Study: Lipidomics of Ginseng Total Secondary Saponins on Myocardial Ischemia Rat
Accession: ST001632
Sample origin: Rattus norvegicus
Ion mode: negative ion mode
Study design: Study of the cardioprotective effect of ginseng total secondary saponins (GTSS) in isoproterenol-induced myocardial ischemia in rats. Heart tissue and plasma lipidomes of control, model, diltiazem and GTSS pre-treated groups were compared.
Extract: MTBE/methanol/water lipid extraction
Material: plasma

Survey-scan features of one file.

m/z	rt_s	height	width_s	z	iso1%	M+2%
844.742	881	4.2e3	4	-	-	-
868.565	881	1.3e3	13	-	-	-
886.522	881	1.1e3	10	-	-	-
985.799	882	5.6e3	7	-	-	-
898.581	882	4.4e3	46	-	-	-
1014.745	882	2.7e3	4	-	-	-
601.394	882	2.5e3	10	-	-	-
849.665	882	1.6e3	14	-	-	-
778.562	882	1.6e3	16	-	-	-
987.725	883	2.2e3	5	-	-	-
1011.815	883	2.1e3	7	-	-	-
830.564	883	1.2e3	17	-	-	-
1173.296	885	7.2e3	7	1	94	108
858.712	885	6.3e3	7	1	46	-
904.576	886	3.0e3	14	1	42	-
1016.809	887	3.4e3	8	-	-	-
790.583	888	1.0e3	9	-	-	-
832.612	890	1.7e3	27	-	-	-
610.420	891	2.3e3	23	-	-	-
791.491	893	1.3e3	12	-	-	-
817.538	894	1.5e3	13	-	-	-
794.529	894	1.4e3	11	-	-	-
964.727	896	7.4e3	9	1	53	-
963.724	896	6.1e3	9	-	-	-
947.738	896	3.9e3	9	1	60	-
990.744	897	4.4e3	7	1	44	-
847.648	897	1.8e3	31	-	-	-
748.570	898	2.5e3	45	-	-	-
568.363	898	1.6e3	22	-	-	-
886.555	899	5.7e3	21	-	-	-
828.580	899	3.3e3	52	-	-	-
832.597	899	3.0e3	20	-	-	-
878.593	900	5.9e3	43	-	-	-
418.294	901	1.4e3	17	-	-	-
742.541	902	1.8e3	20	-	-	-
717.584	903	2.3e3	5	-	-	-
677.498	908	4.1e3	63	-	-	-
923.737	908	1.4e3	5	-	-	-
913.708	909	3.7e3	7	1	78	-
845.568	909	3.1e3	16	-	-	-
820.741	909	3.0e3	5	-	-	-
989.740	909	2.6e3	5	-	-	-
898.581	910	4.7e3	13	-	-	-
922.582	910	3.7e3	15	-	-	-
790.583	910	1.4e3	12	-	-	-
600.390	911	3.1e3	11	-	-	-
871.552	912	2.4e3	12	-	-	-
897.777	913	5.0e3	8	-	-	-
853.579	914	5.6e3	10	1	43	-
896.773	914	5.1e3	9	-	-	-
904.576	914	2.5e3	12	-	-	-
844.565	915	4.7e3	20	-	-	-
939.644	915	3.8e3	10	1	49	-
860.520	915	1.4e3	9	-	-	-
820.565	916	4.5e3	15	-	-	-
829.559	916	2.6e3	9	-	-	-
923.584	916	2.4e3	5	-	-	-
887.557	916	1.6e3	7	-	-	-
899.584	917	2.5e3	44	-	-	-
829.583	917	2.2e3	5	-	-	-
895.552	917	1.9e3	12	-	-	-
748.570	917	1.8e3	14	-	-	-
966.743	918	7.7e3	7	-	-	-
793.537	918	2.7e3	30	-	-	-
992.759	920	2.3e3	12	-	-	-
802.543	920	2.0e3	11	-	-	-
949.753	921	6.5e3	7	1	44	-
805.581	921	3.6e3	12	-	-	-
568.363	921	2.1e3	11	-	-	-
778.562	921	1.7e3	25	-	-	-
856.614	921	1.3e3	16	-	-	-
965.740	922	3.9e3	9	-	-	-
889.708	922	3.5e3	9	-	-	-
976.772	922	1.7e3	5	-	-	-
899.737	923	7.3e3	8	1	57	-
925.753	924	3.2e3	5	-	-	-
916.727	925	4.1e3	8	-	-	-
890.711	925	2.7e3	7	-	-	-
836.568	925	1.5e3	32	-	-	-
942.742	926	3.2e3	12	-	-	-
838.595	927	4.1e3	59	-	-	-
915.724	927	3.2e3	8	-	-	-
976.837	928	6.3e3	7	-	-	-
832.612	928	2.4e3	12	-	-	-
871.553	928	2.2e3	16	-	-	-
742.540	928	1.9e3	15	-	-	-
898.581	929	4.4e3	21	-	-	-
950.821	929	2.4e3	8	1	75	-
870.550	932	5.1e3	14	-	-	-
894.550	933	3.5e3	19	-	-	-
940.648	933	2.5e3	4	-	-	-
828.570	934	2.6e3	20	-	-	-
826.535	935	9.2e2	13	-	-	-
817.538	939	1.2e3	16	-	-	-
927.680	939	1.0e3	7	-	-	-
713.454	941	1.0e3	7	-	-	-
976.837	943	7.0e3	9	1	58	-
627.409	943	1.9e3	12	-	-	-
778.563	945	1.2e3	9	-	-	-
600.391	946	6.6e3	13	1	37	33
939.644	946	4.5e3	24	1	55	-
918.743	955	3.7e3	11	1	59	-
901.751	957	6.7e3	9	1	44	-
891.723	957	5.9e3	12	1	79	-
950.677	957	4.0e3	23	-	-	-
927.768	957	2.9e3	4	-	-	-
742.540	957	1.9e3	4	-	-	-
944.759	958	2.2e3	8	-	-	-
832.613	958	1.8e3	8	-	-	-
917.739	959	3.3e3	10	-	-	-
778.562	959	1.4e3	4	-	-	-
568.363	960	2.1e3	15	-	-	-
792.533	962	4.7e3	20	1	59	-
904.575	962	3.1e3	9	-	-	-
678.502	962	2.4e3	4	-	-	-
888.552	962	1.2e3	8	-	-	-
995.842	963	3.7e3	5	1	66	-
610.420	963	2.8e3	32	-	-	-
860.522	963	1.7e3	8	-	-	-
852.579	963	1.6e3	8	-	-	-
942.808	964	5.9e3	5	-	-	-
970.832	967	2.4e3	7	-	-	-
895.551	967	1.4e3	9	-	-	-
943.811	968	2.5e3	5	-	-	-
713.456	970	1.0e3	17	-	-	-
885.523	973	1.1e3	12	-	-	-
829.560	975	5.1e3	11	1	25	-
1122.929	975	1.8e3	15	-	-	-
954.853	976	6.6e3	12	1	56	-
928.836	978	4.2e3	8	1	51	-
627.409	978	2.5e3	15	-	-	-
1096.914	979	2.9e3	10	-	-	-
968.823	980	7.0e3	10	1	78	-
1004.868	980	5.7e3	8	1	69	-
1121.924	980	2.4e3	11	-	-	-
716.475	981	6.7e3	23	1	25	-
995.843	981	3.7e3	10	1	69	-
884.521	981	1.2e3	11	-	-	-
1069.893	983	2.3e3	7	-	-	-
942.808	984	4.6e3	7	1	57	-
956.824	985	4.4e3	8	-	-	-
828.580	986	1.7e3	8	-	-	-
845.568	988	2.6e3	11	-	-	-
725.510	988	2.3e3	30	-	-	-
879.597	991	2.1e3	50	-	-	-
860.696	991	1.7e3	24	-	-	-
831.658	991	1.5e3	9	-	-	-
840.533	992	1.2e3	10	-	-	-
856.598	993	2.4e3	20	-	-	-
748.570	993	1.5e3	11	-	-	-
871.552	994	2.0e3	9	-	-	-
940.648	995	3.7e3	19	-	-	-
790.582	997	1.6e3	5	-	-	-
942.852	998	4.4e3	7	1	79	-
1006.883	1002	3.4e3	8	1	72	-
956.823	1002	3.1e3	9	1	78	-
832.599	1003	1.7e3	8	-	-	-
413.279	1003	1.2e3	32	-	-	-
973.839	1005	3.5e3	8	-	-	-
983.842	1005	1.7e3	9	-	-	-
828.581	1006	1.6e3	31	-	-	-
830.564	1006	1.6e3	20	-	-	-
713.455	1007	1.6e3	20	-	-	-
922.582	1009	1.9e3	9	-	-	-
832.597	1011	1.4e3	8	-	-	-
717.478	1012	2.3e3	23	-	-	-
930.853	1014	4.7e3	13	1	85	-
819.552	1014	1.8e3	10	-	-	-
895.554	1014	1.1e3	7	-	-	-
854.580	1015	5.1e3	26	-	-	-
791.492	1016	2.3e3	9	-	-	-
1123.942	1018	6.4e3	11	1	85	32
946.840	1018	2.6e3	11	1	75	-
713.458	1019	1.5e3	16	-	-	-
1006.883	1020	3.0e3	8	1	62	-
602.388	1020	2.9e3	10	-	-	-
725.510	1020	2.1e3	34	-	-	-
736.479	1021	1.1e3	5	-	-	-
973.861	1021	9.9e2	8	-	-	-
997.858	1022	5.6e3	10	1	67	-
1097.926	1023	4.7e3	12	1	61	-
973.839	1023	2.4e3	8	-	-	-
886.555	1023	2.2e3	15	-	-	-
826.534	1023	9.5e2	17	-	-	-
490.433	1025	2.3e3	5	-	-	-
860.696	1026	1.8e3	14	-	-	-
844.565	1027	2.2e3	35	-	-	-
832.598	1028	1.7e3	7	-	-	-
713.457	1029	2.1e3	14	-	-	-
820.565	1031	2.3e3	12	-	-	-
568.363	1034	9.9e2	8	-	-	-
918.852	1038	2.6e3	10	-	-	-
610.419	1038	1.7e3	30	-	-	-
956.868	1040	2.9e3	10	-	-	-
941.639	1040	2.2e3	8	-	-	-
845.566	1040	1.2e3	5	-	-	-
994.884	1041	6.6e3	10	1	71	-
922.582	1042	1.6e3	21	-	-	-
1008.900	1045	2.2e3	7	-	-	-
844.564	1045	2.0e3	21	-	-	-
858.681	1045	1.9e3	11	-	-	-
855.662	1045	1.8e3	25	-	-	-
904.576	1049	2.6e3	58	-	-	-
851.565	1050	2.4e3	17	-	-	-
713.457	1050	1.6e3	23	-	-	-
717.479	1051	1.6e3	7	-	-	-
958.883	1058	3.3e3	13	-	-	-
922.838	1061	2.9e3	7	-	-	-
713.439	1061	8.2e2	7	-	-	-
949.858	1062	2.2e3	10	-	-	-
678.502	1062	1.4e3	10	-	-	-
959.887	1063	3.3e3	8	-	-	-
736.481	1063	1.4e3	15	-	-	-
858.680	1063	1.3e3	11	-	-	-
820.565	1065	1.6e3	17	-	-	-
879.596	1066	1.9e3	16	-	-	-
1125.957	1067	5.7e3	11	1	76	-
792.533	1072	1.5e3	16	-	-	-
836.568	1073	1.2e3	15	-	-	-
568.363	1073	8.8e2	5	-	-	-
725.510	1075	2.8e3	32	-	-	-
856.599	1076	1.8e3	10	-	-	-
860.698	1076	1.4e3	4	-	-	-
610.419	1077	1.4e3	8	-	-	-
713.456	1078	1.6e3	7	-	-	-
855.580	1079	2.0e3	7	-	-	-
946.883	1081	2.6e3	10	-	-	-
941.640	1081	2.4e3	26	-	-	-
791.491	1081	1.9e3	19	-	-	-
932.868	1084	4.5e3	9	1	80	-
805.410	1085	2.0e3	69	-	-	-
713.458	1087	1.7e3	7	-	-	-
844.565	1090	1.6e3	20	-	-	-
413.279	1091	1.8e3	51	-	-	-
830.563	1092	1.5e3	10	-	-	-
792.533	1094	2.2e3	31	-	-	-
820.565	1094	2.0e3	31	-	-	-
819.552	1097	1.3e3	13	-	-	-
966.664	1098	1.7e3	35	-	-	-
601.394	1099	2.4e3	55	-	-	-
713.457	1099	1.6e3	14	-	-	-
858.680	1099	1.5e3	25	-	-	-
725.510	1101	1.5e3	12	-	-	-
418.294	1101	1.4e3	10	-	-	-
961.902	1103	2.0e3	12	-	-	-
855.580	1105	1.9e3	19	-	-	-
960.899	1107	2.1e3	10	-	-	-
879.597	1110	2.1e3	8	-	-	-
610.419	1110	1.9e3	16	-	-	-
830.564	1110	1.4e3	8	-	-	-
940.648	1113	3.7e3	57	-	-	-
713.458	1114	2.1e3	16	-	-	-
790.582	1117	1.0e3	20	-	-	-
898.581	1119	1.8e3	40	-	-	-
922.582	1119	1.6e3	8	-	-	-
747.566	1121	2.3e3	22	-	-	-
966.664	1121	1.5e3	10	-	-	-
713.441	1122	1.1e3	16	-	-	-
870.549	1123	2.1e3	24	-	-	-
792.533	1124	1.7e3	13	-	-	-
736.481	1124	1.5e3	7	-	-	-
855.582	1125	1.7e3	13	-	-	-
725.509	1132	2.8e3	12	-	-	-
960.899	1132	2.4e3	12	-	-	-
830.564	1133	1.7e3	31	-	-	-
791.491	1134	2.1e3	25	-	-	-
717.478	1134	2.0e3	34	-	-	-
941.641	1134	1.8e3	7	-	-	-
804.578	1135	2.9e3	8	-	-	-
713.441	1136	1.0e3	8	-	-	-
601.394	1140	3.0e3	10	-	-	-
898.581	1145	2.2e3	34	1	45	-
714.463	1149	1.3e3	11	-	-	-
941.640	1151	2.4e3	24	-	-	-
829.581	1151	1.4e3	7	-	-	-
836.567	1156	1.2e3	11	-	-	-
804.564	1157	1.4e3	15	-	-	-
413.279	1159	1.6e3	44	-	-	-
713.458	1163	2.0e3	8	-	-	-
678.501	1163	1.8e3	12	-	-	-
829.576	1164	1.6e3	9	-	-	-
713.442	1164	1.2e3	8	-	-	-
870.549	1166	1.9e3	33	-	-	-
851.564	1167	2.2e3	13	-	-	-
922.582	1167	1.2e3	14	-	-	-
830.562	1174	1.5e3	44	-	-	-
826.534	1174	1.1e3	17	-	-	-
713.439	1174	1.0e3	7	-	-	-
610.420	1175	1.3e3	20	-	-	-
844.565	1176	1.6e3	14	-	-	-
678.502	1176	1.4e3	12	-	-	-
879.597	1178	1.3e3	9	-	-	-
713.457	1183	1.3e3	16	-	-	-
941.641	1186	2.1e3	13	-	-	-
717.478	1187	2.3e3	25	-	-	-
791.492	1190	2.1e3	42	-	-	-
713.458	1191	1.7e3	14	-	-	-
736.481	1193	1.8e3	16	-	-	-
855.583	1194	1.5e3	11	-	-	-
790.584	1194	1.1e3	9	-	-	-
713.440	1195	1.1e3	9	-	-	-
747.566	1196	1.8e3	19	-	-	-
851.565	1197	1.8e3	35	-	-	-
678.501	1198	1.4e3	16	-	-	-
885.551	1204	2.9e3	21	-	-	-
713.459	1204	1.9e3	9	-	-	-
792.532	1207	1.9e3	23	-	-	-
858.680	1211	1.1e3	4	-	-	-
830.563	1216	1.4e3	74	-	-	-
820.565	1218	2.0e3	22	-	-	-
713.456	1221	2.0e3	22	1	44	-
792.533	1223	1.7e3	10	-	-	-
678.501	1225	1.8e3	12	-	-	-
610.419	1227	1.5e3	9	-	-	-
966.663	1228	1.8e3	9	-	-	-
717.478	1231	1.8e3	42	-	-	-
820.565	1232	2.1e3	10	1	39	-
886.554	1232	1.2e3	23	-	-	-
747.567	1237	2.0e3	9	-	-	-
805.411	1237	1.9e3	20	-	-	-
941.641	1238	1.9e3	11	-	-	-
792.534	1239	2.2e3	15	-	-	-
413.279	1239	1.4e3	24	-	-	-
713.457	1239	1.4e3	13	-	-	-
894.548	1240	2.0e3	10	-	-	-
851.566	1241	1.7e3	28	-	-	-
879.596	1241	1.7e3	13	-	-	-
844.565	1242	2.3e3	12	-	-	-
898.580	1244	1.4e3	14	-	-	-
859.692	1249	2.0e3	8	-	-	-
855.581	1249	1.4e3	10	-	-	-
966.663	1250	1.5e3	19	-	-	-
941.640	1252	2.2e3	50	-	-	-
601.394	1254	2.3e3	24	-	-	-
922.583	1254	1.1e3	7	-	-	-
851.566	1262	1.5e3	11	-	-	-
791.491	1262	1.4e3	10	-	-	-
713.457	1267	1.7e3	26	-	-	-
610.419	1271	1.6e3	7	-	-	-
859.693	1271	1.5e3	7	-	-	-
894.549	1272	1.7e3	21	-	-	-
602.388	1276	3.0e3	22	-	-	-
898.580	1285	2.2e3	45	-	-	-
601.394	1285	1.9e3	28	-	-	-
713.457	1286	1.9e3	21	-	-	-
413.279	1286	1.5e3	13	-	-	-
879.596	1286	1.4e3	16	-	-	-
791.491	1289	1.8e3	22	-	-	-
736.482	1293	1.5e3	5	-	-	-
805.410	1295	2.6e3	12	-	-	-
859.693	1296	2.2e3	11	-	-	-
610.419	1300	1.7e3	14	-	-	-
725.510	1301	2.2e3	19	-	-	-
894.548	1307	1.7e3	28	-	-	-
820.565	1310	1.7e3	4	-	-	-
870.549	1315	1.6e3	28	-	-	-
844.567	1315	1.6e3	10	-	-	-
805.581	1316	1.5e3	7	-	-	-
941.639	1318	2.4e3	21	-	-	-
601.394	1319	2.4e3	15	-	-	-
851.565	1319	2.1e3	34	-	-	-
736.481	1320	2.0e3	10	-	-	-
966.663	1320	1.6e3	9	-	-	-
717.478	1321	1.9e3	20	-	-	-
713.456	1321	1.8e3	26	-	-	-
894.549	1323	2.0e3	9	-	-	-
820.566	1324	1.1e3	12	-	-	-
740.447	1325	7.6e2	7	-	-	-
791.491	1326	1.5e3	17	-	-	-
885.552	1328	3.2e3	13	-	-	-
805.411	1331	2.0e3	20	-	-	-
884.520	1331	1.1e3	8	-	-	-
717.476	1333	1.2e3	8	-	-	-
792.533	1334	1.9e3	16	-	-	-
601.394	1334	1.8e3	19	-	-	-
879.597	1336	1.0e3	13	-	-	-
413.279	1338	1.4e3	16	-	-	-
886.554	1342	1.9e3	22	-	-	-
941.639	1345	2.4e3	12	-	-	-
966.663	1353	1.7e3	20	-	-	-
844.565	1353	1.6e3	8	-	-	-
894.549	1354	2.1e3	9	-	-	-
855.581	1354	1.1e3	11	-	-	-
747.566	1355	2.2e3	9	-	-	-
858.681	1357	1.3e3	7	-	-	-
836.568	1361	1.1e3	4	-	-	-
898.581	1362	2.4e3	4	-	-	-
602.388	1365	2.2e3	35	-	-	-
678.501	1365	1.4e3	14	-	-	-
601.394	1369	2.2e3	34	-	-	-
714.461	1372	1.3e3	11	-	-	-
713.457	1375	1.5e3	13	-	-	-
713.510	1375	8.4e2	10	-	-	-
894.547	1378	1.8e3	14	-	-	-
859.693	1379	2.3e3	15	-	-	-
870.549	1379	2.1e3	4	-	-	-
816.531	1380	1.6e3	8	-	-	-
879.598	1381	1.6e3	11	-	-	-
413.279	1382	1.7e3	31	-	-	-
747.566	1382	1.6e3	7	-	-	-
